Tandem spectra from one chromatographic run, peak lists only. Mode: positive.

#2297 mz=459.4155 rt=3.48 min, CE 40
# Peak m/z,I
59.061,999
86.018,49
123.117,55
301.778,69
344.397,59

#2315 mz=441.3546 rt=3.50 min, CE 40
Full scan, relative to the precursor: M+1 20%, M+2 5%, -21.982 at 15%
# Peak m/z,I
57.924,13
301.782,60
302.174,15
441.356,999

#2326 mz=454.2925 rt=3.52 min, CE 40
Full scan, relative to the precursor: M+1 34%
# Peak m/z,I
301.143,52
413.267,999

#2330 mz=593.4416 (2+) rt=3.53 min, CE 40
# Peak m/z,I
85.102,207
87.045,121
89.060,999
133.086,489
177.113,229
199.126,103
221.140,86
301.773,85
301.808,142
575.507,86

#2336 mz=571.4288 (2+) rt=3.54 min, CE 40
# Peak m/z,I
85.102,135
87.045,141
89.060,999
102.068,75
133.086,551
177.112,288
199.125,119
221.138,171
449.292,65
1137.181,75

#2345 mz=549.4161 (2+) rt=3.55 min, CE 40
# Peak m/z,I
85.102,175
87.045,118
89.060,999
97.102,82
133.086,468
177.113,257
199.126,131
221.139,142
243.151,87
301.791,296

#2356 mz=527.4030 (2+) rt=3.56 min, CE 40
# Peak m/z,I
73.029,206
80.055,77
85.102,105
87.045,129
89.060,999
133.086,545
155.100,99
177.112,285
221.139,127
301.791,129

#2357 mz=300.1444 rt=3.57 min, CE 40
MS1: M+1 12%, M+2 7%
# Peak m/z,I
89.061,41
93.058,99
106.066,470
300.145,999

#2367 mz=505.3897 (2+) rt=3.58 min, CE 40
# Peak m/z,I
71.087,263
73.030,156
85.102,144
87.045,154
89.060,999
133.087,458
177.113,219
199.126,168
221.137,137
301.776,151

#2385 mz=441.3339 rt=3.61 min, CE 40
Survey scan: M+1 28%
# Peak m/z,I
59.061,94
116.904,113
258.205,89
398.965,100
441.340,999

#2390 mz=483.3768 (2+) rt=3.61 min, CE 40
# Peak m/z,I
71.087,287
73.029,152
87.045,91
89.060,999
133.086,444
177.113,200
283.174,103
301.788,189
340.207,113
754.725,94

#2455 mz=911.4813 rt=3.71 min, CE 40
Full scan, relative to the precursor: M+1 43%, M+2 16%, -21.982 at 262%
# Peak m/z,I
124.938,999
142.948,359
176.993,63
198.975,252
289.037,38
301.800,69
509.205,516
527.217,110
893.604,44
911.484,619

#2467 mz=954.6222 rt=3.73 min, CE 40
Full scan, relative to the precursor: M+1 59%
# Peak m/z,I
88.113,999
301.796,31
385.275,28

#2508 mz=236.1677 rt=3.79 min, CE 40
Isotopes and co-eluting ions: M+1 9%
# Peak m/z,I
56.050,323
104.071,999
105.074,219
107.053,69
119.127,43
133.105,149
135.085,80
170.863,37
171.121,143
236.168,448

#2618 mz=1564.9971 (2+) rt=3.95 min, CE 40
# Peak m/z,I
227.175,627
266.150,395
284.198,316
308.197,999
324.229,396
393.285,455
421.282,846
534.366,341
605.403,470
1566.960,474

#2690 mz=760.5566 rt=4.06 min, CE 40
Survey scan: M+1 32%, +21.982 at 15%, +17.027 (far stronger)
# Peak m/z,I
60.082,55
71.074,20
86.097,262
98.985,22
125.000,162
184.074,999
619.534,29
702.508,41

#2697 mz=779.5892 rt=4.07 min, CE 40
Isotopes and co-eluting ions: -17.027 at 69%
# Peak m/z,I
60.082,77
86.097,318
87.101,61
98.985,32
125.000,223
127.004,33
184.074,999
185.077,245
186.078,157
301.795,32

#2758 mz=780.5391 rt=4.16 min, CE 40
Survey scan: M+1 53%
# Peak m/z,I
59.074,33
60.082,76
71.074,30
86.097,306
98.985,26
104.108,27
125.000,196
184.074,999
185.077,32
222.089,34

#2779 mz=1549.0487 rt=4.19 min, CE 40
# Peak m/z,I
125.000,209
184.074,999
185.077,63
728.524,156
729.527,145

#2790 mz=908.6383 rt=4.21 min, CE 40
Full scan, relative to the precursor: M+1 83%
# Peak m/z,I
88.113,999
339.291,23

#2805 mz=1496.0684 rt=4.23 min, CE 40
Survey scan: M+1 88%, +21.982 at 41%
# Peak m/z,I
125.000,163
184.074,999
675.545,84

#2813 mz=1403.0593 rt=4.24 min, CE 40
# Peak m/z,I
98.985,47
104.108,28
125.000,180
184.074,999
675.545,75
728.524,112
1403.064,46

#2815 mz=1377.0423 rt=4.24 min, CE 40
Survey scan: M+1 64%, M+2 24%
# Peak m/z,I
98.985,49
104.108,25
125.000,168
184.074,999
675.545,72
702.507,112
1377.049,44

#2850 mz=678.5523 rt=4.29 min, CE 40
# Peak m/z,I
60.082,66
71.074,29
86.097,306
98.985,27
104.108,20
125.000,205
184.074,999

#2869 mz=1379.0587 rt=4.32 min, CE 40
# Peak m/z,I
98.985,50
104.108,25
125.000,189
184.074,999
678.508,117
701.564,76
861.575,23
1379.060,55

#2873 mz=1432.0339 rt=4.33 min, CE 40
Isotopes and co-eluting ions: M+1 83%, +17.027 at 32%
# Peak m/z,I
98.985,50
104.108,24
125.000,202
184.074,999
678.508,151
754.540,152
1432.042,99

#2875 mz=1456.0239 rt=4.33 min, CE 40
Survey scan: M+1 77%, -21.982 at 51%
# Peak m/z,I
104.108,27
125.000,221
184.074,999
185.077,34
678.508,90
728.524,39
778.539,100

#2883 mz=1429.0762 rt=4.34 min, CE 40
# Peak m/z,I
98.985,53
104.108,27
125.000,184
184.074,999
678.508,21
701.562,62
728.524,96
1429.073,72

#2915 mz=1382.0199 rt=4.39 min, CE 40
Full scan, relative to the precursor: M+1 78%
# Peak m/z,I
98.985,49
104.108,22
125.000,204
184.074,999
678.508,159
704.523,150
1382.025,125

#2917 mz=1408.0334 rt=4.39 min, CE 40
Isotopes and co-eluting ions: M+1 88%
# Peak m/z,I
98.985,55
104.107,24
125.000,219
184.073,999
704.523,287
1408.039,96

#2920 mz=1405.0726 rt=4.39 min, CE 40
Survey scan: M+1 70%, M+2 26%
# Peak m/z,I
98.985,47
104.108,30
125.000,195
184.074,999
701.560,82
704.523,120
887.589,23
1405.075,64

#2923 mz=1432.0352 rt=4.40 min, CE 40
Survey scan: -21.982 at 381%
# Peak m/z,I
98.985,49
104.108,22
125.000,197
184.074,999
704.523,159
728.523,162
1432.040,110

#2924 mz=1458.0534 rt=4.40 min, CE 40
# Peak m/z,I
104.107,22
125.000,207
184.073,999
185.077,68
704.523,97
705.527,87
754.539,92
755.542,99

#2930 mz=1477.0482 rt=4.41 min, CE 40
# Peak m/z,I
125.000,201
184.074,999
185.077,70
704.524,152
705.527,141

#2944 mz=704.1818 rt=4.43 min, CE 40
# Peak m/z,I
60.082,60
71.074,30
86.097,278
98.985,25
125.000,196
184.074,999

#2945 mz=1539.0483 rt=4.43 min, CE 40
# Peak m/z,I
125.000,206
184.074,999
185.077,66
704.524,192
705.527,161

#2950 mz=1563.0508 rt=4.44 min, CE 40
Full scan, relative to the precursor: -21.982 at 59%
# Peak m/z,I
125.000,203
184.074,999
185.077,65
704.523,186
705.527,161

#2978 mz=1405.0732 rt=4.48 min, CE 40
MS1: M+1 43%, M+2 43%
# Peak m/z,I
98.985,45
104.107,26
125.000,181
184.074,999
701.560,83
704.523,126
887.592,24
1405.076,61

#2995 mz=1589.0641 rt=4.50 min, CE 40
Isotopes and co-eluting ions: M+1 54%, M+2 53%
# Peak m/z,I
125.000,196
184.074,999
704.523,288

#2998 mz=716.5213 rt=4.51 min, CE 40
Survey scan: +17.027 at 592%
# Peak m/z,I
60.082,62
71.074,35
86.097,283
98.985,28
125.000,192
184.074,999

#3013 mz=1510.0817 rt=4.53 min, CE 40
# Peak m/z,I
104.108,21
125.000,208
184.074,999
730.539,153
780.554,163
1510.087,108

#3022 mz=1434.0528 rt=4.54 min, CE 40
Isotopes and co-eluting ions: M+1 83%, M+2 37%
# Peak m/z,I
98.985,51
104.108,22
125.000,210
184.074,999
704.524,178
730.539,176
1434.056,137

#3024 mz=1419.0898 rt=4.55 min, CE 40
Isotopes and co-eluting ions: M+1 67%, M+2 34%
# Peak m/z,I
98.985,52
104.108,29
125.000,184
184.074,999
689.561,90
730.539,132
913.606,25
1419.092,68

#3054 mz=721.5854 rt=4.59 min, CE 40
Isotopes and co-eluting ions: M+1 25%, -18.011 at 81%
# Peak m/z,I
60.082,50
71.074,23
86.097,249
98.985,24
104.108,21
125.000,176
184.074,999
301.793,21

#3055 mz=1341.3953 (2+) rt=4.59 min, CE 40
# Peak m/z,I
199.181,358
211.144,999
227.176,320
228.135,336
310.213,539
763.508,295
862.578,301
933.615,325
1252.843,334
1749.188,332

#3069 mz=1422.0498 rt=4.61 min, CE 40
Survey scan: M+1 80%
# Peak m/z,I
98.985,50
104.108,23
125.000,200
184.074,999
692.524,166
730.539,166
1422.056,130

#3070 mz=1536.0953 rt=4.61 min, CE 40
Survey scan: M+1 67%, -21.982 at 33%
# Peak m/z,I
125.000,237
184.074,999
730.539,50
756.555,119
780.555,120
806.571,50
1536.104,126

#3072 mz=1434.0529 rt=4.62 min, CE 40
# Peak m/z,I
98.985,54
104.108,25
125.000,210
184.073,999
704.523,173
730.539,170
1434.055,124

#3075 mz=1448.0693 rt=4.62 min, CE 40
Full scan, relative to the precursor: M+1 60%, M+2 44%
# Peak m/z,I
104.108,21
125.000,197
184.074,999
547.474,55
692.524,92
718.540,84
730.539,84
756.556,92
1448.071,135

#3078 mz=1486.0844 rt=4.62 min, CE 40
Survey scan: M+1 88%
# Peak m/z,I
104.108,22
125.000,219
184.074,999
730.539,166
756.555,171
1486.087,124

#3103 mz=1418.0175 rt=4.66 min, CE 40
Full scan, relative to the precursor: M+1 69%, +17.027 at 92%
# Peak m/z,I
98.985,40
125.000,195
184.074,999
688.528,22
730.539,322

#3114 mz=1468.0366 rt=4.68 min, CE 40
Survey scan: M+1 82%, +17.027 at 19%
# Peak m/z,I
125.000,194
184.074,999
730.539,306

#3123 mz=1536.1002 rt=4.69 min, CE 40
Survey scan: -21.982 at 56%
# Peak m/z,I
125.000,229
184.074,999
185.077,62
730.539,57
731.542,51
756.555,39
757.558,35
781.558,39
806.570,54
807.574,60

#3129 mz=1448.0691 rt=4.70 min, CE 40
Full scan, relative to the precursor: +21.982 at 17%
# Peak m/z,I
104.108,22
125.000,211
184.074,999
718.539,165
730.539,165
1448.072,129

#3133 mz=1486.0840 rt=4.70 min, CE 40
# Peak m/z,I
104.108,21
125.000,217
184.074,999
730.539,138
756.555,136
1486.088,89

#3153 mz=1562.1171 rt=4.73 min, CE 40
# Peak m/z,I
125.000,203
184.074,999
756.555,151
806.571,154
1562.119,96

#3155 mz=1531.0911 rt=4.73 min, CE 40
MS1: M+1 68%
# Peak m/z,I
125.000,195
184.074,999
756.555,292

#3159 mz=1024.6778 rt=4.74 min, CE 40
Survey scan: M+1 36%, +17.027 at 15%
# Peak m/z,I
82.066,143
95.086,34
96.082,37
252.269,82
264.269,999
282.279,89
502.499,102
520.510,474
844.615,34
1006.668,36

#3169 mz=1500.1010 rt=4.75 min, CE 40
# Peak m/z,I
125.000,222
184.074,999
185.077,67
744.555,74
745.558,73
756.555,83
757.557,79

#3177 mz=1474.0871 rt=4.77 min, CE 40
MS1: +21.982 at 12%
# Peak m/z,I
125.000,211
184.074,999
185.077,69
718.540,61
719.543,59
730.538,29
744.555,31
745.560,31
756.555,57
757.558,64

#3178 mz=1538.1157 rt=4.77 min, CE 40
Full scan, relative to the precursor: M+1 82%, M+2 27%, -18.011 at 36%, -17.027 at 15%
# Peak m/z,I
125.000,215
184.074,999
185.077,23
756.555,147
782.571,151
1538.117,133

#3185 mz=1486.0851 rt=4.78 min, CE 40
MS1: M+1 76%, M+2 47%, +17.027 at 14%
# Peak m/z,I
104.108,21
125.000,210
184.074,999
730.539,153
756.555,155
1486.088,101

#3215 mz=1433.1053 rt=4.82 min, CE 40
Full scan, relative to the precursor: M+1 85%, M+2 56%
# Peak m/z,I
98.985,49
104.108,25
125.000,182
184.074,999
703.576,78
730.539,117
913.605,24
1433.107,57

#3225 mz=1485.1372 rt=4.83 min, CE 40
# Peak m/z,I
104.108,25
125.000,198
184.074,999
703.576,76
782.570,130
965.636,23
1485.137,57

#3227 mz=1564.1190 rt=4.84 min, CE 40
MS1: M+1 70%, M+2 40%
# Peak m/z,I
125.000,173
184.074,999
703.576,90

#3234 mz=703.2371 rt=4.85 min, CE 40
# Peak m/z,I
60.082,44
86.097,195
125.000,138
184.074,999

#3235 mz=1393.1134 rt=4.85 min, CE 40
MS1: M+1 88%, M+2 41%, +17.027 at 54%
# Peak m/z,I
98.985,47
104.108,28
125.000,183
184.074,999
690.544,161
703.575,64
1393.112,62

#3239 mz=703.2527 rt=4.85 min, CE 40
# Peak m/z,I
60.082,43
71.074,21
86.097,208
125.000,133
184.074,999

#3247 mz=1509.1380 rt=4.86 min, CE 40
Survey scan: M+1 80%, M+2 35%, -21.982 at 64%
# Peak m/z,I
104.108,24
125.000,180
184.073,999
703.575,74
806.570,132
989.636,22
1509.138,51

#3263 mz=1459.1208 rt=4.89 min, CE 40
# Peak m/z,I
104.108,28
125.000,194
184.073,999
703.575,72
756.554,116
939.622,22
1459.123,53

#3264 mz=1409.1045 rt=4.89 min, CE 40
# Peak m/z,I
98.985,55
104.108,29
125.000,216
184.073,999
185.077,77
703.575,42
704.579,40
706.538,54
707.542,54

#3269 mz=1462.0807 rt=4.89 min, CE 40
# Peak m/z,I
104.108,23
125.000,218
184.073,999
706.539,143
756.554,139
1462.087,111

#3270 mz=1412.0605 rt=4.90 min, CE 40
# Peak m/z,I
98.985,56
104.107,25
125.000,225
184.073,999
185.076,23
706.538,298
1412.072,137

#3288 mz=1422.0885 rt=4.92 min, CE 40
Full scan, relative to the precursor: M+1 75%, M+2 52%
# Peak m/z,I
98.985,51
104.108,24
125.000,206
184.074,999
185.077,21
706.539,111
707.541,21
716.560,192
1422.091,120

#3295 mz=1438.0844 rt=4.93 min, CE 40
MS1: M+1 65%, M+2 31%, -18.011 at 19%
# Peak m/z,I
104.108,22
125.000,208
184.073,999
706.539,151
732.554,157
1438.086,128

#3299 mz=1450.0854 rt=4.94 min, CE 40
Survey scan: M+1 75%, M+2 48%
# Peak m/z,I
104.108,24
125.000,208
184.074,999
185.077,23
706.539,145
744.556,143
1450.091,128

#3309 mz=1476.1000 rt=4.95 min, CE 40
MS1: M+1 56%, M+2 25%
# Peak m/z,I
104.108,22
125.000,203
184.074,999
706.539,96
732.555,68
744.556,70
770.571,93
1476.104,132

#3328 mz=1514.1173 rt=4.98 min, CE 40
# Peak m/z,I
125.000,229
184.073,999
185.077,66
732.554,93
733.557,87
782.570,89
783.573,93

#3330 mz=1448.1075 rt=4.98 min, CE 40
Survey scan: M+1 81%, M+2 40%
# Peak m/z,I
104.108,24
125.000,207
184.074,999
716.560,192
732.555,113
1448.108,120

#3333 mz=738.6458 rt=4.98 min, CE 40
# Peak m/z,I
60.082,55
71.074,26
86.097,265
98.985,24
104.108,26
125.000,185
184.074,999

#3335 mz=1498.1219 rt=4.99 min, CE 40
# Peak m/z,I
104.108,23
125.000,202
184.073,999
732.554,118
766.575,207
1498.122,98

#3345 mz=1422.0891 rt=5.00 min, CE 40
# Peak m/z,I
98.985,53
104.108,26
125.000,197
184.074,999
185.077,70
690.544,122
691.548,128
732.554,64
733.557,69

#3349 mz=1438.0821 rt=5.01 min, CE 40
# Peak m/z,I
104.108,22
125.000,217
184.074,999
185.077,72
706.539,96
707.542,91
732.554,98
733.558,100

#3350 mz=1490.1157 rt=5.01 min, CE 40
# Peak m/z,I
104.108,25
125.000,220
184.073,999
185.077,70
732.555,93
733.558,91
758.570,88
759.573,92

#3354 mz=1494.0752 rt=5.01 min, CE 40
# Peak m/z,I
125.000,212
184.074,999
185.077,73
732.555,190
733.558,189

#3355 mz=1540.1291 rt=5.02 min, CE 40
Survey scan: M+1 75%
# Peak m/z,I
125.000,216
184.074,999
732.555,149
758.570,31
782.571,26
808.586,146
1540.134,119

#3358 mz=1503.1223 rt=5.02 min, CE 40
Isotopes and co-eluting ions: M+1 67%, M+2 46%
# Peak m/z,I
104.108,26
125.000,218
184.074,999
185.077,70
732.555,81
733.558,82
770.570,87
771.576,80
1503.120,156

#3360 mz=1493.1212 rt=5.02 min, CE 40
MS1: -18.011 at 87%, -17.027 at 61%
# Peak m/z,I
125.000,230
184.074,999
185.077,146
186.078,49
732.555,96
733.558,61
734.560,62
759.574,60
760.576,63
1493.127,158

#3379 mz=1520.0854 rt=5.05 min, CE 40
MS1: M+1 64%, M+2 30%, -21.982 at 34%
# Peak m/z,I
125.000,213
184.073,999
185.077,35
732.554,81
758.570,239
759.573,22

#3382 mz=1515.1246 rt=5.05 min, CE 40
# Peak m/z,I
125.000,215
184.073,999
185.077,33
733.558,20
758.570,258
783.574,23

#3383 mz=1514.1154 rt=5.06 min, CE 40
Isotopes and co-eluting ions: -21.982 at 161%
# Peak m/z,I
104.108,22
125.000,209
184.073,999
732.554,157
782.570,158
1514.118,109

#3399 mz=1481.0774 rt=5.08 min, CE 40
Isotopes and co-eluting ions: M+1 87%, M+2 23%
# Peak m/z,I
125.000,200
184.074,999
185.077,38
732.555,160
758.571,85
759.574,92

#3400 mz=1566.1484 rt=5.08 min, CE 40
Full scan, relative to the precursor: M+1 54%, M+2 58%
# Peak m/z,I
125.000,220
184.074,999
758.570,140
808.586,150
1566.148,117

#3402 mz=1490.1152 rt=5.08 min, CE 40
# Peak m/z,I
104.108,24
125.000,228
184.074,999
732.555,162
758.570,161
1490.119,130

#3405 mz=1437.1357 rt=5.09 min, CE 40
# Peak m/z,I
104.108,27
125.000,200
184.074,999
705.590,78
732.555,133
1437.136,66

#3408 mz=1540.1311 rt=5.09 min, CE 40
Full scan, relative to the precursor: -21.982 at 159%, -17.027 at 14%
# Peak m/z,I
125.000,226
184.073,999
185.077,66
732.554,54
733.558,48
758.570,47
759.573,47
782.570,48
808.586,49
809.589,57

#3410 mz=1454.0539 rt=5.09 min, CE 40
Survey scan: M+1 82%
# Peak m/z,I
125.000,197
184.074,999
732.555,346

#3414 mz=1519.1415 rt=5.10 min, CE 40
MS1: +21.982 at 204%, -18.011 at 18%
# Peak m/z,I
125.000,233
184.074,999
185.077,153
186.078,54
732.555,28
758.571,74
759.573,143
760.577,145
761.579,62
1519.142,176

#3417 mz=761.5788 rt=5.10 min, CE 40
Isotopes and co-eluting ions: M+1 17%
# Peak m/z,I
60.082,81
71.074,42
86.097,353
87.100,106
98.985,36
125.000,231
127.004,43
184.074,999
185.077,378
186.078,275

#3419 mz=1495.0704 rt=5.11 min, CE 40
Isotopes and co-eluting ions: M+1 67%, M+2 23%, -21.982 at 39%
# Peak m/z,I
125.000,209
184.074,999
185.077,97
186.078,23
732.555,170
733.558,168

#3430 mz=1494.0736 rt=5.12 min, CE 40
# Peak m/z,I
125.000,211
184.073,999
185.077,75
186.078,36
732.555,292
733.558,29
734.561,28
759.573,21
760.576,28
761.579,21

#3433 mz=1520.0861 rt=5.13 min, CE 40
# Peak m/z,I
125.000,196
184.074,999
185.077,31
732.555,159
758.570,174
759.574,21

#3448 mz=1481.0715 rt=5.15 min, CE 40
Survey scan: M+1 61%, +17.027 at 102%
# Peak m/z,I
104.108,20
125.000,212
184.074,999
185.077,76
732.555,83
733.558,58
758.571,101
759.574,111

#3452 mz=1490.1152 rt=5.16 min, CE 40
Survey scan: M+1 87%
# Peak m/z,I
104.107,21
125.000,207
184.073,999
732.554,184
758.570,186
1490.117,151

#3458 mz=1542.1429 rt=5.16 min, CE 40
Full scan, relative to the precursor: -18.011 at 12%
# Peak m/z,I
125.000,216
184.073,999
185.077,21
758.570,153
784.585,156
1542.147,139

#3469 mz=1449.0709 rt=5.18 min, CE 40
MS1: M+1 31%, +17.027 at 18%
# Peak m/z,I
125.000,215
184.073,999
185.077,69
690.544,33
691.547,30
758.570,156
759.573,176

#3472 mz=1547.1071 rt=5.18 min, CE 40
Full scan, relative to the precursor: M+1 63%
# Peak m/z,I
125.000,210
184.074,999
185.077,70
758.571,186
759.574,175

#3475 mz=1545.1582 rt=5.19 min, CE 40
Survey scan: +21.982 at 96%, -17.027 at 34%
# Peak m/z,I
125.000,247
184.074,999
185.077,143
186.078,52
758.570,59
759.573,65
760.576,61
785.589,60
786.593,64
1545.158,136

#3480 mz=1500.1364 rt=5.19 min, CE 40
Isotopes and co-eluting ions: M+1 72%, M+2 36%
# Peak m/z,I
104.108,20
125.000,208
184.074,999
185.077,60
742.575,100
758.570,98
759.574,83
760.577,42
784.585,21
1500.136,85

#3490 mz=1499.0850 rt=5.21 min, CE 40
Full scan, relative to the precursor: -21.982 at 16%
# Peak m/z,I
125.000,230
184.074,999
185.077,68
758.570,169
759.573,177

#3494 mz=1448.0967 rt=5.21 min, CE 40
# Peak m/z,I
104.108,20
125.000,212
184.073,999
690.544,89
758.570,272
1448.109,72

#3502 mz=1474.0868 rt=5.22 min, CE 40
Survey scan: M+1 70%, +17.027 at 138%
# Peak m/z,I
104.107,20
125.000,203
184.073,999
690.543,53
758.570,125
784.586,136

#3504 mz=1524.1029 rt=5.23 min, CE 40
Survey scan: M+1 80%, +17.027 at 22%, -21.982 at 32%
# Peak m/z,I
125.000,205
184.074,999
758.571,36
784.586,249
792.591,31

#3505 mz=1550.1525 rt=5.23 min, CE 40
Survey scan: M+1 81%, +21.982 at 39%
# Peak m/z,I
125.000,209
184.073,999
603.536,22
758.570,89
784.586,36
792.591,158
1550.155,81

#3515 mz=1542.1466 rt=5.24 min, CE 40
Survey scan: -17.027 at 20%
# Peak m/z,I
125.000,217
184.073,999
758.570,164
784.585,170
1542.148,126

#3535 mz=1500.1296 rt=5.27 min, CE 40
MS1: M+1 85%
# Peak m/z,I
104.108,22
125.000,217
184.073,999
716.559,59
742.575,44
758.571,28
784.586,163
1500.139,68

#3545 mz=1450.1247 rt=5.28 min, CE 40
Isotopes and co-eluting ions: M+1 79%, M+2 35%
# Peak m/z,I
104.108,25
125.000,199
184.073,999
692.559,183
758.570,105
1450.122,111

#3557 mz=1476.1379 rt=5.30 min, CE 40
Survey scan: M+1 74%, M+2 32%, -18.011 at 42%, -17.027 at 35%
# Peak m/z,I
104.108,23
125.000,211
184.073,999
185.077,41
692.559,131
718.571,23
758.571,25
759.573,34
784.586,80
1476.136,107

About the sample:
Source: Homo sapiens; Rickettsia parkeri
Acquired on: Thermo Q Exactive HF hybrid Orbitrap
Treatment: Rickettsia parkeri infection
Material: A549 cells
Strain: A549
Time: 4 days
Title: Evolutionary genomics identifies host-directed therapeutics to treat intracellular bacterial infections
